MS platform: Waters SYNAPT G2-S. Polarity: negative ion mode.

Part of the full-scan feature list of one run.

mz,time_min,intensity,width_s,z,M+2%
325.094,2.68,6.6e3,3,-,-
405.213,2.68,6.1e3,4,1,-
123.045,2.68,5.7e3,19,1,-
347.135,2.70,1.4e4,5,1,-
416.193,2.70,1.3e4,7,1,-
215.092,2.70,9.6e3,4,1,-
189.077,2.72,3.3e4,4,-,-
227.129,2.72,6.8e3,5,-,-
283.083,2.74,4.1e4,4,-,-
254.049,2.74,8.0e3,4,1,-
360.149,2.74,7.2e3,4,1,-
206.082,2.74,6.6e3,4,-,-
113.024,2.74,6.1e3,5,-,-
182.082,2.75,2.8e5,4,-,-
138.092,2.75,1.3e4,4,-,-
334.133,2.75,7.0e3,5,1,-
173.082,2.78,6.9e3,5,-,-
194.046,2.80,1.6e5,3,1,-
150.056,2.80,1.1e5,3,1,-
433.114,2.80,5.7e4,3,1,3
479.120,2.80,7.3e3,7,1,-
231.077,2.82,1.4e5,4,1,-
347.135,2.82,1.9e4,4,-,-
485.145,2.82,1.1e4,6,-,-
376.144,2.82,9.0e3,7,1,-
359.135,2.82,6.7e3,8,1,8
399.167,2.83,1.5e4,4,1,-
431.099,2.85,2.9e5,4,1,-
374.136,2.85,2.2e4,4,-,-
635.199,2.85,1.4e4,4,-,-
863.206,2.85,1.4e4,3,-,-
453.081,2.85,1.2e4,4,1,-
170.082,2.85,8.5e3,4,-,-
380.176,2.85,8.4e3,4,1,-
375.166,2.87,1.5e4,4,1,-
345.156,2.88,1.2e4,4,1,-
549.163,2.88,8.2e3,4,1,-
373.151,2.88,5.8e3,4,-,-
401.182,2.90,2.8e4,5,1,-
297.098,2.90,1.4e4,4,-,-
184.098,2.92,1.1e6,4,1,-
242.140,2.92,1.0e5,5,1,-
303.182,2.92,5.3e4,5,-,-
403.198,2.92,3.8e4,5,1,3
172.098,2.92,3.6e4,5,-,-
140.108,2.92,1.7e4,4,-,-
319.140,2.92,5.9e3,5,1,-
430.209,2.94,3.1e4,5,1,-
194.082,2.94,6.4e3,4,-,-
445.078,2.96,2.3e5,5,1,-
269.046,2.96,7.9e4,5,1,-
891.165,2.96,4.8e4,4,-,-
175.025,2.96,1.3e4,5,-,-
893.172,2.96,6.1e3,4,-,-
113.024,2.96,6.0e3,5,-,-
165.055,2.98,4.6e4,5,-,-
147.045,2.98,1.9e4,5,-,-
364.180,2.98,1.3e4,9,1,6
240.124,2.98,1.1e4,5,1,-
346.097,2.98,8.0e3,6,1,-
361.151,3.00,1.5e4,4,1,-
228.124,3.00,8.7e3,4,-,-
217.108,3.02,1.6e5,4,1,-
345.156,3.02,1.6e4,4,1,-
171.102,3.02,7.7e3,5,1,-
239.090,3.02,7.0e3,4,1,-
245.093,3.03,7.7e3,4,-,-
219.124,3.07,1.9e4,4,1,-
447.094,3.08,7.9e5,6,1,3
895.195,3.08,4.9e5,3,1,10
271.061,3.08,1.6e5,4,1,-
349.150,3.08,9.2e4,4,1,2
175.024,3.08,3.0e4,6,1,-
917.177,3.08,2.1e4,6,1,-
320.117,3.08,1.1e4,7,1,5
113.024,3.08,9.3e3,6,-,-
797.252,3.08,9.2e3,4,-,-
228.124,3.08,9.2e3,4,1,-
165.019,3.08,9.0e3,4,-,-
172.097,3.10,1.9e5,5,1,-
128.107,3.10,6.2e3,5,-,-
367.186,3.10,5.7e3,5,-,-
222.077,3.12,7.1e3,11,1,-
308.077,3.12,5.8e3,5,-,-
242.139,3.15,1.7e4,5,-,-
201.113,3.16,1.1e4,5,-,-
183.102,3.16,5.8e3,3,-,-
278.106,3.18,8.8e3,4,1,-
591.173,3.18,5.9e3,4,-,-
175.097,3.20,1.1e4,4,-,-
347.135,3.22,2.5e4,4,1,-
361.151,3.22,2.1e4,4,1,-
244.119,3.22,1.0e4,4,-,-
204.066,3.23,8.1e4,4,1,-
242.140,3.23,2.1e4,4,1,-
158.061,3.23,6.0e3,4,-,-
281.114,3.25,9.6e4,3,1,1
237.125,3.25,8.3e3,4,-,-
383.172,3.27,3.6e4,4,1,-
477.177,3.27,1.9e4,4,1,-
345.120,3.27,1.0e4,5,-,-
445.078,3.28,2.4e4,6,1,-
385.187,3.28,9.6e3,6,-,-
265.119,3.35,3.8e4,5,-,-
361.150,3.36,1.9e4,4,1,-
477.177,3.38,8.6e4,4,1,4
121.029,3.38,1.4e4,5,1,-
206.082,3.40,3.2e5,4,1,1
295.082,3.40,1.8e4,4,-,-
435.154,3.40,1.4e4,4,-,-
162.092,3.40,1.0e4,4,1,-
187.007,3.40,5.7e3,24,-,-
385.187,3.42,8.2e4,4,1,-
399.166,3.42,8.4e3,4,1,-
433.208,3.43,6.5e3,4,1,-
405.213,3.45,9.9e3,7,1,-
325.141,3.48,5.0e4,5,1,2
266.140,3.48,1.1e4,5,-,-
387.203,3.51,4.5e5,7,1,2
775.414,3.51,3.4e4,5,1,9
449.109,3.51,2.2e4,5,1,-
273.077,3.51,8.3e3,5,-,-
797.396,3.51,6.9e3,5,1,-
445.079,3.53,8.3e3,8,1,-
433.115,3.53,6.6e3,5,1,-
277.129,3.56,9.7e3,4,-,-
447.094,3.58,2.6e5,4,1,-
895.196,3.58,1.5e4,4,1,-
469.076,3.58,1.1e4,4,1,-
271.061,3.58,6.1e3,5,1,-
545.062,3.58,6.1e3,4,1,-
593.189,3.62,6.5e3,4,1,-
385.187,3.62,6.2e3,4,1,-
144.045,3.63,4.4e4,4,1,-
325.093,3.63,1.2e4,4,1,-
306.138,3.63,7.9e3,4,-,-
377.146,3.65,9.0e3,6,1,3
383.172,3.65,5.8e3,6,1,-
216.124,3.67,2.3e4,4,-,-
277.130,3.67,1.7e4,5,1,-
116.035,3.67,6.4e3,4,-,-
417.120,3.71,4.5e5,5,1,2
835.247,3.71,8.1e4,3,1,-
857.229,3.71,1.0e4,3,1,-
537.069,3.71,9.8e3,6,1,12
175.025,3.71,7.7e3,6,-,-
439.102,3.71,6.6e3,5,-,-
644.176,3.75,7.0e3,4,1,7
289.166,3.76,8.3e3,4,-,-
204.067,3.78,5.1e5,4,1,1
160.077,3.78,1.8e5,4,1,1
431.123,3.78,5.3e4,4,1,3
268.065,3.78,2.1e4,14,1,5
103.055,3.78,1.3e4,4,1,-
130.066,3.78,1.3e4,4,1,-
132.081,3.78,1.1e4,4,1,-
652.163,3.78,9.1e3,4,-,-
355.104,3.78,7.3e3,4,1,-
381.014,3.78,6.9e3,17,1,-
324.016,3.78,6.5e3,6,1,-
117.071,3.78,6.2e3,4,1,-
447.094,3.80,2.6e4,4,1,-
389.218,3.80,1.5e4,4,1,-
295.130,3.82,2.8e4,4,1,2
417.120,3.85,1.0e6,5,1,2
835.247,3.85,2.5e5,5,1,9
857.229,3.85,2.2e4,5,1,14
537.069,3.85,1.3e4,6,1,10
515.088,3.85,1.0e4,5,1,8
433.114,3.90,2.2e4,5,1,-
383.171,3.91,1.4e4,5,1,-
254.140,3.93,3.8e4,4,1,-
187.097,4.08,8.4e4,6,1,1
125.097,4.08,1.1e4,6,1,-
209.079,4.08,6.1e3,6,-,-
269.045,4.10,8.7e3,28,1,9
237.124,4.11,2.7e4,5,1,-
341.124,4.11,1.4e4,4,1,3
203.128,4.11,8.5e3,4,1,-
485.167,4.13,1.0e4,4,1,6
389.146,4.30,5.8e3,4,1,6
385.187,4.35,1.1e5,5,1,3
505.137,4.35,5.9e3,6,1,11
349.003,4.38,1.4e4,28,-,-
345.119,4.38,6.2e3,5,1,-
189.113,4.40,9.5e3,5,1,-
279.135,4.53,1.1e4,5,1,3
269.139,4.53,8.9e3,5,1,-
447.131,4.55,7.6e3,6,1,-
268.155,4.56,2.9e5,5,1,1
537.319,4.56,1.6e4,5,1,-
388.105,4.56,1.4e4,6,1,7
559.302,4.56,6.1e3,5,1,-
153.019,4.61,2.2e4,54,1,-
186.114,4.63,1.2e5,5,1,-
306.063,4.63,8.7e3,5,1,7
395.217,4.63,6.6e3,5,1,-
267.160,4.70,7.2e3,4,-,-
261.113,4.73,8.8e3,6,-,-
225.077,4.73,6.5e3,4,1,-
